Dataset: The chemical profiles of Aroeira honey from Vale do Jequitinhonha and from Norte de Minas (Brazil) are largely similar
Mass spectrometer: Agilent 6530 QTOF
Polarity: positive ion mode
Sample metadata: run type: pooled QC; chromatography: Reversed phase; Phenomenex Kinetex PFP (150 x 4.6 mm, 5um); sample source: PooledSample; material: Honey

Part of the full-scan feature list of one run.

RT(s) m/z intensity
672 347.170 1.8e3
672 105.033 1.5e3
672 153.089 1.4e3
672 159.083 1.3e3
672 134.097 1.1e3
672 391.168 1.1e3
673 251.089 2.3e3
673 312.120 1.8e3
673 348.084 1.5e3
673 111.087 1.0e3
673 160.989 3.4e3
673 459.222 3.1e3
673 209.152 2.6e3
673 229.141 1.5e3
673 165.053 1.5e3
673 427.194 1.3e3
673 159.080 1.0e3
674 165.125 2.1e3
674 139.075 1.8e3
674 409.155 1.6e3
674 265.142 1.3e3
674 299.139 2.9e3
674 111.009 1.1e3
674 446.177 1.1e3
675 135.043 2.7e3
675 111.091 1.4e3
675 231.147 1.4e3
675 255.083 1.2e3
675 313.172 1.2e3
675 128.952 1.1e3
675 281.042 1.1e3
675 144.100 1.3e3
676 247.130 2.5e3
676 139.110 2.2e3
676 239.127 1.4e3
676 118.064 2.9e3
676 150.126 1.8e3
676 253.103 1.8e3
676 441.802 1.5e3
676 289.126 1.1e3
677 144.043 2.8e3
677 211.063 1.9e3
677 943.990 1.7e3
677 109.074 1.8e3
677 287.145 1.8e3
677 369.061 1.4e3
677 128.950 1.4e3
677 195.100 1.2e3
678 109.100 3.7e3
678 245.077 1.9e3
678 299.106 1.1e3
678 325.116 1.0e3
679 446.170 2.0e3
679 307.115 1.4e3
679 211.132 1.2e3
679 254.078 2.8e3
679 211.128 1.5e3
679 349.185 1.4e3
679 227.126 1.2e3
680 267.117 3.2e3
680 348.088 1.5e3
680 417.143 1.2e3
680 401.205 4.3e3
680 153.126 1.7e3
680 195.064 1.6e3
680 151.073 1.5e3
680 273.097 1.2e3
680 217.047 1.2e3
680 133.064 1.2e3
680 300.084 1.1e3
680 265.025 1.1e3
681 244.939 1.8e3
681 261.129 1.6e3
681 343.143 1.5e3
681 141.090 1.2e3
681 217.101 1.1e3
681 114.063 1.1e3
682 362.190 3.0e3
682 271.151 1.9e3
682 370.177 1.5e3
682 159.083 1.5e3
682 350.098 1.4e3
682 144.079 1.0e3
682 267.113 2.2e3
682 113.963 1.8e3
682 347.167 1.6e3
682 701.393 1.5e3
683 420.199 2.7e3
683 409.159 2.6e3
683 364.115 1.2e3
683 330.173 1.1e3
683 369.099 1.1e3
683 309.092 1.1e3
683 217.034 2.8e3
683 221.064 2.4e3
683 151.110 2.0e3
683 209.152 2.0e3
683 149.058 1.7e3
683 239.087 1.6e3
683 240.993 1.5e3
